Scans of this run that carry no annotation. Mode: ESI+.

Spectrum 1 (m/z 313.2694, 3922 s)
m/z	intensidad
95.1031	158
109.0327	202
111.1252	60
113.1175	51
123.1394	85
137.1282	201
151.1948	64
165.1925	51
201.1891	82
221.2506	63
239.2188	893
257.2106	999
258.3146	48
295.1992	90

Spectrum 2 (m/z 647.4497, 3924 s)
m/z	intensidad
347.2036	69
385.2921	109
391.4407	19
441.3457	999
441.9621	33
535.3922	22
591.5014	334

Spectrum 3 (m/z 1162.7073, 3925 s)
m/z	intensidad
578.3437	216
602.4003	339
714.9380	266
807.1328	462
879.7880	442
1107.2045	312
1119.8191	301
1121.8115	305
1127.3566	243
1129.5712	297
1131.9484	288
1145.8094	999
1146.6295	238
1148.3517	278

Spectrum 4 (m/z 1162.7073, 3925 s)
m/z	intensidad
356.2357	228
535.5928	246
602.9182	259
617.6022	311
824.8146	237
991.7869	481
996.5299	458
1101.2219	312
1103.8214	307
1127.2157	505
1130.9242	409
1131.6149	262
1145.0297	999
1145.7134	243

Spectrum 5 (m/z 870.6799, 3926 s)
m/z	intensidad
184.0327	999
464.3585	143
490.3351	156
492.3976	144
545.1917	142
565.7546	90
574.4557	96
782.0291	86
810.6709	85
811.6974	343
814.3636	217
843.5308	162
852.0773	107
852.9114	308

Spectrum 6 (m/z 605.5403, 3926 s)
m/z	intensidad
93.0687	36
95.0843	252
97.0999	150
107.0839	33
109.0997	180
111.1152	87
121.0995	98
123.1152	80
135.1147	94
137.1304	41
149.1303	47
247.2388	29
265.2492	73
605.5392	999

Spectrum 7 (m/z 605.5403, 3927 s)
m/z	intensidad
165.0514	216
179.2078	187
247.2542	329
265.1505	999
266.2269	291
297.0945	161
321.2499	310
343.0903	210
464.2624	178
528.7650	196
545.4130	205
587.3677	283
588.6116	230
601.0152	187

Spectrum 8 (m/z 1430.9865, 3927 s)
m/z	intensidad
658.5020	470
748.6668	667
794.6259	538
836.6967	602
1180.1301	661
1341.3185	465
1355.0018	495
1382.2321	560
1398.9912	580
1412.8458	804
1413.7413	813
1415.6534	689
1421.7355	999
1422.6625	630

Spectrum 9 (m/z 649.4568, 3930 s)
m/z	intensidad
347.2706	41
348.2452	57
349.2744	25
385.2946	58
386.3287	107
387.2888	42
441.4276	370
442.3910	999
443.3757	652
537.4300	25
591.5760	24
592.5228	248
593.5272	381

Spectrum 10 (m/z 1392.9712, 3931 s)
m/z	intensidad
766.6863	287
782.4425	266
802.9751	236
803.6158	379
822.8011	342
974.7061	268
1204.8816	376
1274.7598	428
1337.0240	318
1347.5917	438
1350.4144	315
1374.2296	393
1375.1700	999
1376.0255	760

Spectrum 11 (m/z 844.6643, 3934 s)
m/z	intensidad
184.0678	999
341.1079	65
547.3568	64
548.6367	77
593.3442	59
647.6311	80
653.0048	54
742.7494	74
785.6198	120
810.0895	126
816.4750	59
826.1240	117
826.9110	84
828.5997	55

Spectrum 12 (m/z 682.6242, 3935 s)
m/z	intensidad
311.2587	999
312.2337	60
372.3389	20
383.2022	14
398.3458	936
399.3117	72
416.4403	26
426.4591	15
646.6272	24
664.6479	438
665.4259	37

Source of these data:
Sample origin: Homo sapiens
MS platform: LTQ Orbitrap Velos
Material: cultured lung cells, lipid extract
Extract: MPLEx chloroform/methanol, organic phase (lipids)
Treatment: mock infection
Strain: Calu-3
Method: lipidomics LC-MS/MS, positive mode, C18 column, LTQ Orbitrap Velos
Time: 0 h
Data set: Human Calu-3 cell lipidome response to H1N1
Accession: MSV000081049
